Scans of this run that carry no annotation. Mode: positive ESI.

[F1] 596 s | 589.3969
**major, > 20 %** 421.209 / 477.272 / 533.334 / 589.397
**minor, ≤ 20 %** 57.071 / 231.099 / 233.074 / 245.154 / 247.181 / 250.101 / 289.137 / 306.163 / 309.084 / 365.146 / 422.213 / 478.275 / 534.337

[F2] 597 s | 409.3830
**major, > 20 %** 81.070 / 95.086 / 107.086 / 109.102 / 121.101 / 123.117 / 135.117 / 137.133 / 149.132 / 229.195
**minor, ≤ 20 %** 67.055 / 69.071 / 83.086 / 97.102 / 111.117 / 119.086 / 133.101 / 147.117 / 161.133 / 163.148 / 175.148 / 177.164 / 189.164 / 191.179 / 203.180 / 217.195 / 231.211 / 409.383

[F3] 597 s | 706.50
**major, > 20 %** 439.203 / 495.266
**minor, ≤ 20 %** 57.071 / 383.141 / 440.207 / 496.269 / 551.328

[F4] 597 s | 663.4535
**major, > 20 %** 383.141 / 439.203 / 495.266
**minor, ≤ 20 %** 57.071 / 327.077 / 384.143 / 440.207 / 496.269

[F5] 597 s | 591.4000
**major, > 20 %** 289.137 / 306.163 / 307.166 / 422.212 / 423.206 / 478.274 / 479.270 / 534.337 / 535.334 / 591.397
**minor, ≤ 20 %** 57.071 / 231.098 / 233.075 / 247.180 / 248.185 / 250.101 / 251.103 / 290.140 / 291.132 / 308.161 / 309.084 / 310.087 / 365.146 / 366.149 / 421.209 / 477.271 / 480.272 / 533.334

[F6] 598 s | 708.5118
**major, > 20 %** 439.204 / 440.207 / 495.266 / 496.270
**minor, ≤ 20 %** 57.071 / 383.141 / 384.145 / 441.210 / 497.273 / 551.330 / 552.333

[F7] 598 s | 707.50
**major, > 20 %** 439.204 / 440.207 / 495.266 / 496.270
**minor, ≤ 20 %** 57.071 / 383.141 / 551.329 / 552.333

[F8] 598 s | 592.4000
**major, > 20 %** 423.207 / 479.272 / 480.272 / 535.335 / 536.336 / 592.399
**minor, ≤ 20 %** 57.071 / 64.023 / 233.074 / 233.096 / 247.181 / 248.184 / 250.101 / 251.104 / 252.096 / 289.137 / 290.141 / 291.133 / 306.164 / 307.167 / 308.161 / 311.080 / 311.296 / 367.144 / 422.213 / 424.209 / 478.275 / 534.339

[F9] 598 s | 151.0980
**major, > 20 %** 110.072 / 111.080 / 151.098
**minor, ≤ 20 %** 67.030 / 68.050 / 69.045 / 82.066 / 83.061 / 84.056 / 95.061 / 97.076 / 109.077 / 124.087 / 134.071 / 135.092

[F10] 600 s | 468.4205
**major, > 20 %** 468.421
**minor, ≤ 20 %** 69.070 / 70.066 / 74.097 / 81.070 / 83.086 / 95.086 / 107.086 / 109.102 / 110.097 / 119.086 / 121.102 / 123.117 / 133.102 / 135.117 / 137.133 / 149.132 / 161.132 / 175.149 / 187.148 / 189.164 / 205.196 / 234.222 / 243.211 / 246.222 / 260.237 / 261.242 / 264.232

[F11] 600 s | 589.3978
**major, > 20 %** 421.209 / 477.271 / 533.334 / 589.396
**minor, ≤ 20 %** 57.071 / 118.974 / 231.098 / 233.074 / 247.180 / 250.101 / 289.136 / 306.163 / 309.085 / 365.146 / 422.212 / 478.274 / 534.341

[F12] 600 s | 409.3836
**major, > 20 %** 81.070 / 95.086 / 109.101 / 121.101 / 123.117 / 135.117 / 137.132 / 149.132 / 231.211
**minor, ≤ 20 %** 69.070 / 83.086 / 107.086 / 111.117 / 119.086 / 133.101 / 147.117 / 161.132 / 163.148 / 175.148 / 177.164 / 191.179 / 203.179 / 205.195 / 217.195 / 257.226 / 259.242 / 271.241 / 409.383

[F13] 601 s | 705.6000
**major, > 20 %** 439.203 / 495.265 / 705.599
**minor, ≤ 20 %** 85.076 / 383.140 / 551.327

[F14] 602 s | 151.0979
**major, > 20 %** 110.072 / 111.079 / 151.098
**minor, ≤ 20 %** 64.082 / 67.030 / 68.033 / 68.050 / 69.045 / 82.066 / 83.061 / 84.056 / 95.061 / 97.076 / 109.076 / 122.072 / 124.087 / 134.071 / 135.092

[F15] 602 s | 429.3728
**major, > 20 %** 165.091
**minor, ≤ 20 %** 57.071 / 63.953 / 71.086 / 81.070 / 85.102 / 95.086 / 109.101 / 149.096 / 163.112 / 164.083 / 166.094 / 175.112 / 177.091 / 191.106 / 205.122 / 219.137 / 311.294

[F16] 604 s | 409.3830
**major, > 20 %** 69.070 / 81.070 / 95.086 / 107.086 / 109.101 / 121.101 / 123.117 / 135.117 / 137.132 / 149.133 / 163.148
**minor, ≤ 20 %** 83.086 / 93.070 / 111.117 / 119.086 / 133.101 / 147.117 / 161.132 / 175.148 / 177.164 / 189.163 / 191.180 / 203.179 / 205.195 / 217.195 / 231.211 / 271.242 / 409.384

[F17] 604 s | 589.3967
**major, > 20 %** 289.136 / 306.163 / 421.208 / 477.271 / 533.333 / 589.396
**minor, ≤ 20 %** 57.070 / 64.089 / 85.077 / 231.099 / 233.074 / 247.181 / 250.100 / 309.083 / 365.147 / 422.212 / 478.273 / 534.336

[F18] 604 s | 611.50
**major, > 20 %** 165.091 / 166.094
**minor, ≤ 20 %** 71.086 / 111.044 / 181.122 / 203.107 / 217.122 / 311.294

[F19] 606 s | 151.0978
**major, > 20 %** 110.072 / 111.079 / 151.098
**minor, ≤ 20 %** 67.030 / 68.033 / 68.050 / 69.045 / 82.066 / 83.061 / 84.056 / 93.045 / 95.061 / 97.076 / 109.076 / 122.071 / 123.092 / 124.087 / 134.071 / 135.092

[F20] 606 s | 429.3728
**major, > 20 %** 165.091
**minor, ≤ 20 %** 57.071 / 69.070 / 71.086 / 81.070 / 85.102 / 95.086 / 109.101 / 149.096 / 163.112 / 164.083 / 166.094 / 177.091 / 191.106 / 205.122 / 311.294

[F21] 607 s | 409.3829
**major, > 20 %** 69.070 / 81.070 / 95.086 / 107.086 / 109.101 / 121.101 / 123.117 / 135.117 / 137.133 / 149.132
**minor, ≤ 20 %** 83.086 / 93.070 / 97.102 / 111.117 / 119.086 / 133.101 / 147.117 / 161.133 / 163.148 / 175.148 / 177.164 / 189.164 / 191.179 / 203.179 / 205.195 / 217.195 / 231.210 / 409.382

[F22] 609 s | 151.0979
**major, > 20 %** 110.072 / 111.079 / 151.098
**minor, ≤ 20 %** 64.086 / 67.030 / 68.033 / 68.050 / 69.045 / 82.066 / 83.061 / 84.056 / 93.045 / 95.061 / 97.076 / 107.061 / 109.076 / 122.071 / 124.087 / 134.071 / 135.092

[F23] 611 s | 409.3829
**major, > 20 %** 69.070 / 81.070 / 95.086 / 107.086 / 109.101 / 121.101 / 123.117 / 135.117 / 137.132 / 149.132
**minor, ≤ 20 %** 57.070 / 83.086 / 111.117 / 119.086 / 133.101 / 147.117 / 161.132 / 163.148 / 175.148 / 177.164 / 189.163 / 191.180 / 203.179 / 205.195 / 217.195 / 231.210 / 271.241 / 409.385

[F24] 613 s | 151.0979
**major, > 20 %** 110.072 / 111.079 / 151.098
**minor, ≤ 20 %** 67.030 / 68.033 / 68.050 / 69.045 / 82.066 / 83.061 / 84.056 / 93.045 / 95.061 / 97.077 / 109.077 / 123.092 / 124.087 / 134.071

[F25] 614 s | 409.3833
**major, > 20 %** 81.070 / 95.086 / 107.086 / 109.101 / 121.101 / 123.117 / 135.117 / 137.132 / 149.132 / 231.210
**minor, ≤ 20 %** 64.092 / 67.055 / 69.070 / 83.086 / 93.070 / 111.117 / 119.086 / 133.101 / 147.117 / 161.132 / 163.148 / 175.148 / 177.164 / 203.179 / 257.226 / 259.242 / 271.242 / 409.382

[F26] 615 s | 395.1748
**major, > 20 %** 98.097 / 311.117
**minor, ≤ 20 %** 81.070 / 182.154 / 312.118

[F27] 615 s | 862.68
**major, > 20 %** 605.438 / 606.442 / 862.683
**minor, ≤ 20 %** 335.219 / 353.229 / 531.437 / 549.449 / 550.449 / 607.443 / 801.651

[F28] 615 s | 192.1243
**major, > 20 %** 109.076 / 110.072 / 111.080 / 112.087 / 134.071 / 149.082 / 150.102 / 151.098 / 152.106 / 175.098 / 192.124
**minor, ≤ 20 %** 59.061 / 68.050 / 81.045 / 83.061 / 95.060 / 95.086 / 107.086 / 111.092 / 121.101 / 122.071 / 124.087 / 133.076 / 135.117 / 136.087 / 148.087 / 165.113 / 176.118

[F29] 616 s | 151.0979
**major, > 20 %** 110.071 / 111.079 / 151.097
**minor, ≤ 20 %** 67.030 / 68.033 / 68.050 / 69.045 / 82.065 / 83.061 / 84.056 / 95.061 / 97.076 / 109.076 / 124.087 / 134.071 / 135.092

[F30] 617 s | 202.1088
**major, > 20 %** 161.082
**minor, ≤ 20 %** 79.030 / 93.045 / 120.056 / 121.064 / 134.071 / 162.090 / 175.098 / 179.093 / 202.109

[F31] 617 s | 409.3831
**major, > 20 %** 81.070 / 95.086 / 107.086 / 109.101 / 121.101 / 123.117 / 135.117 / 137.132 / 149.132 / 231.210
**minor, ≤ 20 %** 69.070 / 83.086 / 93.070 / 111.117 / 119.086 / 133.101 / 147.117 / 161.132 / 163.148 / 175.148 / 177.164 / 189.164 / 191.180 / 203.179 / 257.226 / 259.242 / 271.242 / 409.382

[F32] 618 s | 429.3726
**major, > 20 %** 165.091
**minor, ≤ 20 %** 57.071 / 67.055 / 69.070 / 71.086 / 81.070 / 83.086 / 85.101 / 95.086 / 107.086 / 109.101 / 149.096 / 159.117 / 163.112 / 164.083 / 166.095 / 175.112 / 177.091 / 191.107 / 205.122 / 219.138 / 311.294

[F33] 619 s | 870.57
**major, > 20 %** 533.255 / 592.268 / 593.276
**minor, ≤ 20 %** 459.218 / 460.225 / 492.253 / 519.239 / 531.239 / 532.246

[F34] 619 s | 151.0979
**major, > 20 %** 110.072 / 111.079 / 151.098
**minor, ≤ 20 %** 67.030 / 68.033 / 68.050 / 69.045 / 82.066 / 83.061 / 84.056 / 93.045 / 95.061 / 97.076 / 109.076 / 122.071 / 124.087 / 134.071

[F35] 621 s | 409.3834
**major, > 20 %** 69.071 / 81.070 / 95.086 / 107.086 / 109.102 / 121.101 / 123.117 / 135.117 / 137.133 / 149.132
**minor, ≤ 20 %** 97.102 / 111.117 / 119.086 / 133.101 / 147.117 / 161.133 / 163.148 / 175.149 / 177.164 / 189.164 / 191.179 / 203.180 / 205.196 / 217.195 / 231.211 / 271.243 / 308.806 / 409.384

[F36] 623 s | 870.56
**major, > 20 %** 533.255 / 592.268 / 593.276
**minor, ≤ 20 %** 459.218 / 460.224 / 492.252 / 519.239 / 531.239 / 532.245

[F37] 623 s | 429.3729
**major, > 20 %** 164.083 / 165.091
**minor, ≤ 20 %** 57.071 / 69.071 / 71.086 / 81.070 / 85.102 / 95.086 / 109.102 / 149.096 / 163.112 / 166.095 / 175.112 / 177.091 / 187.112 / 191.107 / 205.122 / 311.294

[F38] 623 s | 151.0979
**major, > 20 %** 110.072 / 111.079 / 151.098
**minor, ≤ 20 %** 63.954 / 67.030 / 68.033 / 68.050 / 69.045 / 82.066 / 83.061 / 84.056 / 95.061 / 97.076 / 109.076 / 122.072 / 124.087 / 134.071 / 135.092

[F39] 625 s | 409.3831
**major, > 20 %** 69.071 / 81.070 / 95.086 / 107.086 / 109.101 / 121.101 / 123.117 / 135.117 / 137.132 / 149.133
**minor, ≤ 20 %** 83.086 / 111.117 / 119.086 / 133.101 / 147.116 / 161.132 / 163.149 / 175.148 / 177.164 / 189.164 / 191.180 / 203.180 / 205.196 / 217.195 / 231.211 / 308.807 / 314.818 / 318.793

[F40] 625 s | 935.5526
**major, > 20 %** 461.235 / 465.228 / 503.244 / 504.250 / 534.229 / 535.276 / 579.261
**minor, ≤ 20 %** 420.231 / 433.238 / 447.217 / 448.269 / 452.222 / 466.232 / 476.253 / 477.267 / 478.235 / 492.209 / 493.222 / 505.250 / 507.279 / 519.242 / 520.242 / 521.252 / 537.242 / 551.258 / 561.245 / 565.242 / 580.263

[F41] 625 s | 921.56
**major, > 20 %** 89.060 / 311.294 / 421.234 / 476.212 / 477.274 / 478.275 / 491.243 / 492.247 / 493.252 / 503.243 / 504.249 / 505.259 / 506.264 / 507.273 / 518.228 / 519.228 / 519.278 / 520.283 / 532.242 / 535.263 / 536.265 / 563.264 / 564.269 / 565.274 / 652.286
**minor, ≤ 20 %** 461.233 / 475.207 / 550.251

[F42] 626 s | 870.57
**major, > 20 %** 459.217 / 533.255 / 592.268 / 593.276
**minor, ≤ 20 %** 460.224 / 492.252 / 519.238 / 531.240 / 532.246 / 591.260

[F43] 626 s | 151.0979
**major, > 20 %** 110.072 / 111.079 / 151.098
**minor, ≤ 20 %** 63.951 / 67.030 / 68.033 / 68.050 / 69.045 / 82.066 / 83.061 / 84.056 / 95.061 / 97.076 / 109.077 / 122.071 / 123.092 / 124.087 / 134.071

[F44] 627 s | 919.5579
**major, > 20 %** 475.211 / 477.271 / 491.244 / 492.249 / 503.245 / 504.252 / 506.268 / 518.229 / 519.280 / 535.264 / 563.265
**minor, ≤ 20 %** 420.229 / 448.270 / 460.224 / 476.216 / 485.236 / 505.262 / 507.276 / 515.245 / 520.281 / 521.211 / 531.239 / 534.265 / 545.252 / 549.250 / 564.269 / 604.269 / 651.280

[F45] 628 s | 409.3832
**major, > 20 %** 69.071 / 81.070 / 95.086 / 107.086 / 109.101 / 121.101 / 123.117 / 135.117 / 137.132 / 147.117 / 149.133 / 231.210 / 308.808 / 314.817
**minor, ≤ 20 %** 97.102 / 111.117 / 119.086 / 133.101 / 161.132 / 163.148 / 175.148 / 203.179 / 208.882 / 217.195 / 226.893 / 298.824 / 318.792 / 336.803

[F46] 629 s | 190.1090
**major, > 20 %** 63.913 / 67.030 / 80.050 / 107.061 / 148.087 / 149.082 / 150.090 / 190.108
**minor, ≤ 20 %** 66.035 / 81.045 / 83.061 / 95.061 / 108.056 / 109.076 / 110.072 / 111.079 / 121.077 / 122.072 / 124.087 / 133.101 / 136.087 / 146.071 / 147.067 / 162.102 / 163.097 / 167.007 / 173.082 / 174.103

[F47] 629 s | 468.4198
**major, > 20 %** 69.070 / 81.070 / 84.081 / 93.070 / 95.086 / 107.086 / 109.101 / 135.117 / 152.143 / 468.421
**minor, ≤ 20 %** 55.055 / 58.030 / 60.045 / 67.055 / 72.081 / 79.055 / 83.086 / 96.081 / 105.070 / 110.097 / 119.086 / 121.101 / 123.117 / 126.092 / 133.102 / 137.133 / 147.117 / 149.133

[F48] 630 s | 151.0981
**major, > 20 %** 110.072 / 111.079 / 151.098
**minor, ≤ 20 %** 63.988 / 67.030 / 68.033 / 68.050 / 69.045 / 82.066 / 83.061 / 84.056 / 95.061 / 97.076 / 109.077 / 122.071 / 123.092 / 124.087 / 134.071 / 135.092

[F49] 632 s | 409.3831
**major, > 20 %** 63.893 / 69.071 / 81.070 / 95.086 / 107.086 / 109.101 / 121.102 / 123.117 / 135.117 / 137.133 / 149.132 / 308.809
**minor, ≤ 20 %** 63.890 / 83.086 / 93.070 / 119.086 / 133.101 / 147.117 / 161.133 / 163.148 / 175.148 / 177.164 / 203.180 / 217.196 / 259.242 / 271.242 / 314.818 / 409.382

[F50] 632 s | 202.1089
**major, > 20 %** 161.082
**minor, ≤ 20 %** 79.030 / 93.045 / 102.092 / 120.056 / 121.064 / 134.072 / 162.089 / 179.093 / 202.109

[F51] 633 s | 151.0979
**major, > 20 %** 110.072 / 111.079 / 151.098
**minor, ≤ 20 %** 63.988 / 67.030 / 68.033 / 68.050 / 69.045 / 82.066 / 83.061 / 84.056 / 95.061 / 97.076 / 109.076 / 110.083 / 122.071 / 123.092 / 124.087 / 134.071 / 135.092

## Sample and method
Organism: Euphorbiaceae
Acquired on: Q-Exactive Plus
Preparation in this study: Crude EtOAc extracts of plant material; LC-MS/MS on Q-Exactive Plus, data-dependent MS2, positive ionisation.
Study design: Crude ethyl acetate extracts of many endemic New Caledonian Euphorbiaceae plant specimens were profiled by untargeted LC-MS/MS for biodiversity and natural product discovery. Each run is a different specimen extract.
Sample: material: plant crude extract; setting: New Caledonia; method: Q-Exactive Plus, ddMS2, positive mode; extract: ethyl acetate
Data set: New Caledonian Euphorbiaceae part2
MassIVE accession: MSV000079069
